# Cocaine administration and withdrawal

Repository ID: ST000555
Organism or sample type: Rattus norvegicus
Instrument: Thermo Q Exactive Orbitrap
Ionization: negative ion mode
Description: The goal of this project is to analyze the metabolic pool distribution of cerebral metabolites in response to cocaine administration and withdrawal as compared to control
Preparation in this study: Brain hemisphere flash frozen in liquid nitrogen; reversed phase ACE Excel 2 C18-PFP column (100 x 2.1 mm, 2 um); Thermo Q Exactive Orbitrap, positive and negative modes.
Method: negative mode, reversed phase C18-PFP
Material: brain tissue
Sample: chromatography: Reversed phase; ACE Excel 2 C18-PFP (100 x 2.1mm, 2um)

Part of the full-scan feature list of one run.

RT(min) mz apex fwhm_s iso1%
6.12 636.6 1.0e4 9 -
6.12 254.3 1.0e4 6 -
6.12 735.6 7.2e3 7 -
6.12 699.1 7.2e3 4 -
6.12 421.3 6.9e3 4 -
6.13 979.3 4.2e4 10 -
6.13 729.1 2.0e4 7 -
6.13 938.2 1.5e4 3 -
6.13 825.1 1.1e4 4 -
6.13 822.0 1.1e4 4 -
6.14 892.3 2.6e4 8 -
6.14 392.6 1.3e4 7 -
6.14 767.6 1.2e4 3 -
6.14 884.0 1.1e4 4 -
6.14 584.0 9.8e3 3 -
6.14 353.6 9.2e3 4 -
6.14 328.4 6.9e3 3 -
6.14 603.4 6.3e3 4 -
6.14 639.6 6.0e3 4 -
6.14 936.1 3.4e4 5 42
6.14 871.6 1.7e4 7 -
6.14 377.2 1.1e4 4 -
6.14 998.9 1.0e4 2 70
6.14 948.7 1.0e4 7 -
6.14 581.9 9.8e3 4 -
6.14 707.3 6.2e3 4 -
6.15 857.1 2.9e4 10 -
6.15 877.9 2.7e4 3 -
6.15 616.6 1.9e4 3 41
6.15 904.3 1.9e4 6 -
6.15 481.4 1.8e4 7 -
6.15 319.2 1.8e4 2 -
6.15 673.6 1.7e4 10 -
6.15 854.1 1.4e4 2 -
6.15 644.9 1.1e4 5 -
6.15 911.8 8.7e3 2 -
6.15 731.1 8.3e3 7 -
6.15 322.4 6.9e3 8 -
6.15 308.5 6.9e3 3 -
6.15 992.4 6.4e3 4 -
6.15 698.7 6.3e3 3 -
6.15 477.5 6.2e3 7 -
6.16 287.3 2.7e4 3 23
6.16 889.2 2.5e4 4 -
6.16 824.2 2.4e4 4 -
6.16 378.3 1.7e4 3 -
6.16 917.2 1.2e4 9 87
6.16 988.3 1.0e4 3 -
6.16 656.8 1.0e4 6 -
6.16 381.3 9.7e3 4 -
6.16 709.6 9.6e3 2 -
6.16 686.1 9.1e3 3 -
6.16 627.3 8.3e3 8 -
6.16 664.1 6.7e3 3 -
6.16 417.3 3.0e4 3 -
6.16 890.2 2.8e4 5 -
6.16 615.5 2.4e4 3 -
6.16 465.5 1.5e4 5 32
6.16 738.5 1.5e4 10 -
6.16 835.3 1.4e4 3 -
6.16 981.4 1.2e4 8 -
6.16 823.5 1.0e4 3 -
6.16 828.3 1.0e4 8 -
6.16 778.4 8.9e3 3 -
6.16 583.5 8.6e3 3 -
6.16 681.4 6.6e3 7 -
6.17 750.5 4.4e4 13 45
6.17 856.4 3.6e4 5 -
6.17 891.4 3.5e4 4 -
6.17 888.8 2.0e4 10 -
6.17 710.6 1.8e4 4 -
6.17 814.2 1.8e4 7 -
6.17 849.7 1.7e4 5 -
6.17 905.6 1.7e4 5 -
6.17 535.8 1.6e4 1 -
6.17 816.5 1.5e4 3 -
6.17 561.6 1.4e4 8 54
6.17 973.7 1.3e4 7 -
6.17 739.5 1.2e4 5 -
6.17 784.5 1.2e4 4 -
6.17 956.2 1.1e4 4 -
6.17 672.6 1.1e4 12 -
6.17 732.6 1.0e4 4 -
6.17 740.5 9.5e3 2 62
6.17 382.7 9.3e3 2 -
6.17 665.3 8.1e3 5 -
6.17 424.4 8.0e3 2 -
6.17 976.1 7.7e3 4 -
6.17 745.7 6.3e3 4 -
6.18 844.2 2.5e4 5 -
6.18 902.2 2.3e4 8 -
6.18 947.4 2.0e4 9 -
6.18 369.5 1.4e4 2 -
6.18 894.6 1.4e4 5 -
6.18 825.3 1.3e4 3 -
6.18 818.1 1.1e4 2 67
6.18 815.8 9.0e3 4 -
6.18 758.5 8.7e3 3 -
6.18 780.3 7.5e3 8 -
6.18 714.6 7.1e3 3 -
6.19 441.4 2.1e4 3 -
6.19 903.4 2.1e4 6 -
6.19 425.4 2.0e4 3 40
6.19 834.5 1.8e4 7 -
6.19 885.2 1.5e4 3 -
6.19 965.3 1.3e4 5 82
6.19 954.3 1.2e4 3 -
6.19 894.2 1.0e4 6 -
6.19 958.4 1.0e4 7 -
6.19 819.8 1.0e4 3 -
6.19 442.4 1.0e4 3 38
6.19 934.3 9.8e3 4 -
6.19 635.9 9.8e3 2 -
6.19 396.8 8.7e3 3 -
6.19 920.3 8.6e3 5 -
6.19 730.0 8.1e3 4 -
6.19 318.6 8.0e3 3 -
6.19 682.6 7.5e3 2 -
6.19 720.6 7.5e3 9 -
6.20 930.3 3.1e4 13 -
6.20 940.0 1.6e4 6 88
6.20 913.9 1.5e4 4 -
6.20 948.1 1.4e4 3 -
6.20 858.0 1.3e4 10 -
6.20 870.3 9.8e3 7 -
6.20 553.5 9.0e3 3 -
6.20 856.0 4.6e4 7 -
6.20 803.4 3.8e4 3 -
6.20 879.3 3.8e4 7 -
6.20 712.5 2.4e4 6 -
6.20 914.6 2.3e4 5 -
6.20 915.4 2.3e4 4 -
6.20 862.7 1.8e4 3 -
6.20 676.7 1.3e4 7 -
6.20 815.3 1.2e4 12 -
6.20 928.3 1.1e4 5 -
6.20 482.4 9.8e3 5 -
6.20 910.6 9.7e3 3 -
6.20 653.5 8.3e3 8 -
6.20 592.7 7.0e3 3 -
6.21 897.5 2.2e4 3 -
6.21 821.7 1.8e4 5 -
6.21 715.7 1.7e4 9 -
6.21 657.7 1.4e4 8 -
6.21 943.8 1.4e4 4 74
6.21 835.2 1.3e4 3 -
6.21 883.2 1.3e4 4 80
6.21 414.7 1.1e4 4 -
6.21 980.8 1.1e4 4 -
6.21 664.1 9.1e3 3 -
6.21 957.6 9.0e3 3 -
6.21 763.5 8.3e3 4 -
6.21 598.1 6.9e3 2 -
6.21 421.6 6.4e3 3 -
6.21 557.8 5.9e3 4 -
6.22 949.8 4.6e4 6 -
6.22 843.2 4.1e4 8 -
6.22 373.0 2.5e4 2 -
6.22 929.0 1.4e4 7 -
6.22 813.5 1.3e4 3 -
6.22 836.3 1.2e4 11 82
6.22 946.3 1.0e4 9 -
6.22 909.2 1.0e4 2 -
6.22 731.7 9.3e3 5 -
6.22 901.3 7.0e3 5 -
6.22 686.8 6.7e3 6 -
6.22 777.6 6.6e3 6 -
6.22 887.9 3.3e4 3 -
6.22 939.2 2.3e4 9 -
6.22 902.6 1.9e4 6 -
6.22 878.6 1.7e4 3 -
6.22 328.6 1.6e4 3 -
6.22 670.6 1.5e4 3 -
6.22 839.4 1.3e4 5 51
6.22 959.5 1.3e4 6 -
6.22 846.5 1.2e4 4 -
6.22 671.6 1.1e4 3 -
6.22 989.2 1.1e4 3 -
6.22 933.5 8.1e3 5 -
6.22 829.1 7.9e3 5 -
6.22 749.5 7.6e3 5 -
6.22 397.2 7.3e3 4 -
6.22 596.5 6.2e3 6 -
6.22 257.3 6.1e3 4 -
6.23 949.2 3.3e4 4 -
6.23 847.5 2.1e4 5 50
6.23 861.6 2.1e4 4 -
6.23 972.9 1.9e4 6 -
6.23 971.8 1.8e4 8 -
6.23 971.1 1.8e4 7 -
6.23 894.8 1.1e4 2 -
6.23 835.7 9.7e3 5 72
6.23 685.1 9.6e3 1 -
6.23 985.9 9.3e3 6 -
6.23 447.7 7.6e3 2 -
6.23 991.7 7.2e3 3 -
6.23 941.5 6.8e3 4 43
6.24 287.3 3.9e4 2 18
6.24 950.9 2.8e4 5 69
6.24 378.9 2.4e4 4 -
